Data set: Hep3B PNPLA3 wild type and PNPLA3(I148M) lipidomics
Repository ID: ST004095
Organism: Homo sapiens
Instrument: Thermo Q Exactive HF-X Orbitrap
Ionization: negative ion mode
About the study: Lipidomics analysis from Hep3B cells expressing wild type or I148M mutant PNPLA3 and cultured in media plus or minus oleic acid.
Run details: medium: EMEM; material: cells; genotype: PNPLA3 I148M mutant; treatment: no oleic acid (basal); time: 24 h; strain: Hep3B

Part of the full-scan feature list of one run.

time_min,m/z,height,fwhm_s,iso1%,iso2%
17.33,820.645,1.0e5,20,42,-
17.33,214.471,9.2e4,10,-,-
17.33,973.671,8.3e4,12,-,-
17.33,1125.623,6.7e4,18,-,-
17.33,945.728,5.9e4,18,58,-
17.33,359.071,5.8e4,5,-,-
17.33,1126.851,5.6e4,5,-,-
17.33,1249.849,5.1e4,6,-,-
17.33,916.693,4.0e4,18,-,-
17.33,1194.614,3.9e4,15,-,-
17.33,1261.595,3.8e4,22,-,-
17.33,401.083,3.7e4,14,-,-
17.33,297.162,3.6e4,16,-,-
17.33,581.552,3.6e4,20,-,-
17.34,509.494,3.0e5,76,-,-
17.34,780.635,2.9e5,5,40,-
17.34,712.646,1.9e5,5,44,-
17.34,896.677,1.4e5,27,57,23
17.34,481.333,8.8e4,11,-,-
17.34,685.506,8.8e4,38,-,-
17.34,710.650,6.7e4,21,-,-
17.34,713.538,5.5e4,46,-,-
17.34,812.586,5.0e4,43,-,-
17.34,541.483,4.4e4,22,-,-
17.34,936.594,3.9e4,5,-,-
17.34,214.929,3.7e4,16,-,-
17.36,1198.796,8.3e4,4,-,-
17.36,911.706,8.3e4,15,-,-
17.36,1344.798,8.0e4,4,70,-
17.36,1058.641,6.9e4,18,-,-
17.36,1200.631,4.8e4,12,-,-
17.36,362.875,3.9e4,13,-,-
17.36,1744.378,3.5e4,10,-,-
17.37,732.613,1.8e5,4,59,-
17.37,1162.818,1.1e5,4,78,-
17.37,473.283,1.0e5,16,-,-
17.37,1132.645,6.7e4,19,-,-
17.37,1065.661,6.3e4,17,-,-
17.37,917.651,5.3e4,20,-,-
17.37,639.593,4.7e4,16,-,-
17.37,979.694,4.1e4,16,-,-
17.37,214.923,3.8e4,18,-,-
17.39,670.591,2.0e5,8,68,47
17.39,876.684,6.9e4,17,69,-
17.39,863.659,5.4e4,24,-,-
17.39,1193.610,5.3e4,20,-,-
17.39,794.596,4.6e4,6,-,-
17.39,582.531,4.5e4,21,-,-
17.39,964.702,4.3e4,10,-,-
17.39,326.188,4.0e4,38,-,-
17.39,426.404,3.7e4,22,-,-
17.39,228.994,3.5e4,5,-,-
17.40,697.610,1.9e5,7,40,21
17.40,634.615,1.6e5,7,53,-
17.40,796.595,5.2e4,8,-,-
17.40,1012.649,4.7e4,23,-,-
17.40,757.647,3.7e4,27,-,-
17.40,737.613,3.6e4,5,-,-
17.42,778.615,1.3e5,5,36,-
17.42,668.621,1.3e5,5,58,-
17.42,710.629,1.2e5,5,41,-
17.42,894.620,8.1e4,19,59,-
17.42,1126.629,4.1e4,17,-,-
17.42,315.254,3.9e4,56,-,-
17.43,683.630,6.2e4,6,-,-
17.43,686.509,5.0e4,8,-,-
17.45,840.652,4.3e4,5,-,-
17.45,659.456,4.3e4,6,-,-
17.46,1378.108,1.7e5,6,95,40
17.46,938.688,1.2e5,22,50,42
17.46,1358.140,4.5e4,6,73,-
17.46,594.592,3.7e4,11,-,-
17.46,303.914,3.6e4,26,-,-
17.48,862.654,8.3e4,20,-,-
17.48,1290.153,6.0e4,8,90,43
17.49,662.610,6.2e4,5,-,-
17.51,764.604,7.6e4,6,-,-
17.53,242.995,4.0e4,19,-,-
17.58,1046.773,7.2e4,5,78,-
17.58,720.591,4.6e4,14,-,-
17.60,706.636,1.8e5,5,52,-
17.60,774.623,1.5e5,5,52,13
17.62,852.650,3.1e5,6,52,17
17.62,758.608,4.0e4,5,-,-
17.65,737.642,2.7e5,5,50,11
17.65,814.636,2.3e5,9,54,24
17.65,784.623,1.5e5,7,42,-
17.65,866.665,1.1e5,30,60,-
17.65,834.629,1.0e5,6,67,-
17.65,899.724,3.9e4,14,-,-
17.66,900.716,2.6e5,6,62,15
17.66,747.616,1.8e5,76,25,-
17.66,674.645,1.3e5,5,42,-
17.66,1210.841,1.0e5,5,70,-
17.66,854.708,4.5e4,4,-,-
17.66,248.888,4.1e4,78,-,-
17.68,248.945,4.4e4,15,-,-
17.69,642.597,5.0e4,5,-,-
17.71,1085.780,1.7e5,8,61,28
17.71,1059.764,4.4e4,11,80,-
17.72,959.733,3.7e4,7,-,-
17.74,682.637,1.7e5,6,42,-
17.74,750.624,1.6e5,6,43,-
17.74,864.651,4.1e4,6,-,-
17.75,985.749,1.0e5,11,53,-
17.77,1011.765,2.3e5,10,60,-
17.77,1222.842,5.7e4,5,-,-
17.77,817.651,4.5e4,5,-,-
17.77,738.583,3.8e4,45,-,-
17.79,1037.780,1.3e5,8,-,-
17.79,786.638,4.9e4,7,-,-
17.79,249.032,4.1e4,40,-,-
17.80,839.619,3.9e4,21,63,-
17.83,1038.783,9.1e4,8,-,-
17.83,648.470,4.4e4,28,-,-
17.85,668.613,1.4e5,5,30,-
17.85,878.665,6.5e4,5,-,-
17.85,582.881,5.4e4,39,-,-
17.85,260.916,3.8e4,28,-,-
17.86,204.940,1.1e5,142,-,-
17.86,567.536,6.9e4,53,-,-
17.86,624.868,5.6e4,11,-,-
17.86,332.922,5.6e4,10,-,-
17.86,700.005,5.4e4,5,-,-
17.86,536.884,5.2e4,10,-,-
17.86,656.886,4.9e4,30,-,-
17.86,302.830,4.8e4,8,-,-
17.86,203.941,4.6e4,57,-,-
17.86,730.558,4.1e4,5,-,-
17.86,508.877,3.9e4,14,-,-
17.86,229.108,3.8e4,9,-,-
17.86,374.907,3.7e4,9,-,-
17.88,874.711,2.5e5,20,-,-
17.88,780.673,1.5e5,5,55,-
17.88,854.664,1.2e5,6,43,-
17.88,214.470,1.2e5,6,-,-
17.88,202.939,1.0e5,21,-,-
17.88,1334.243,1.0e5,5,97,-
17.88,524.513,9.1e4,97,-,-
17.88,514.893,8.5e4,26,-,-
17.88,588.898,7.5e4,13,-,-
17.88,674.485,5.4e4,29,-,-
17.88,689.329,5.1e4,5,-,-
17.88,285.207,5.0e4,9,-,-
17.89,838.714,1.2e5,4,54,-
17.89,792.619,5.9e4,6,-,-
17.89,206.942,5.3e4,49,-,-
17.89,684.641,4.5e4,5,-,-
17.91,720.652,1.2e5,5,44,-
17.91,876.690,9.0e4,4,-,-
17.91,901.711,7.6e4,5,-,-
17.91,1020.694,7.2e4,4,-,-
17.91,230.931,7.0e4,280,-,-
17.91,941.696,6.6e4,17,-,-
17.92,788.640,1.0e5,6,45,-
17.92,1394.921,4.3e4,5,-,-
17.94,682.638,4.2e4,5,-,-
17.96,846.680,3.7e4,7,-,-
17.97,875.715,6.4e4,13,-,-
17.99,790.653,3.5e4,7,-,-
18.02,1443.931,3.7e4,20,-,-
18.05,896.636,2.0e5,7,52,18
18.05,1032.612,3.9e4,6,-,-
18.06,788.639,1.4e5,5,42,-
18.06,720.651,1.4e5,6,52,-
18.06,964.624,9.0e4,7,48,-
18.08,762.601,2.1e5,87,53,-
18.08,843.593,1.1e5,51,-,-
18.08,734.667,6.4e4,6,58,-
18.08,802.656,5.5e4,6,-,-
18.08,348.954,5.2e4,49,-,-
18.08,1044.857,4.5e4,30,-,-
18.08,1393.915,4.2e4,24,-,-
18.08,1107.890,4.1e4,9,72,-
18.10,708.652,1.1e5,6,-,-
18.10,776.639,1.1e5,6,-,-
18.10,1039.903,5.0e4,7,70,-
18.11,1344.905,7.7e4,10,42,-
18.13,748.617,4.3e4,34,-,-
18.14,666.642,1.1e5,5,44,-
18.14,734.629,6.3e4,5,48,-
18.14,1470.951,5.6e4,11,-,-
18.16,764.640,2.1e5,6,45,11
18.16,719.586,1.1e5,121,-,-
18.16,1343.902,9.2e4,11,-,-
18.16,878.665,5.8e4,6,50,-
18.16,721.587,4.1e4,82,-,-
18.17,696.652,2.3e5,6,47,13
18.17,1392.903,4.5e4,9,-,-
18.21,1369.917,3.2e5,10,88,41
18.22,1391.899,5.1e4,10,-,-
18.24,806.650,3.7e4,6,-,-
18.25,1419.931,1.4e5,14,84,-
18.25,698.623,9.5e4,7,52,40
18.27,619.479,3.6e4,58,-,-
18.27,662.647,3.6e4,6,-,-
18.29,898.736,5.5e4,4,54,-
18.29,1496.966,3.9e4,13,-,-
18.29,504.937,3.8e4,25,-,-
18.30,1417.915,1.3e5,9,79,-
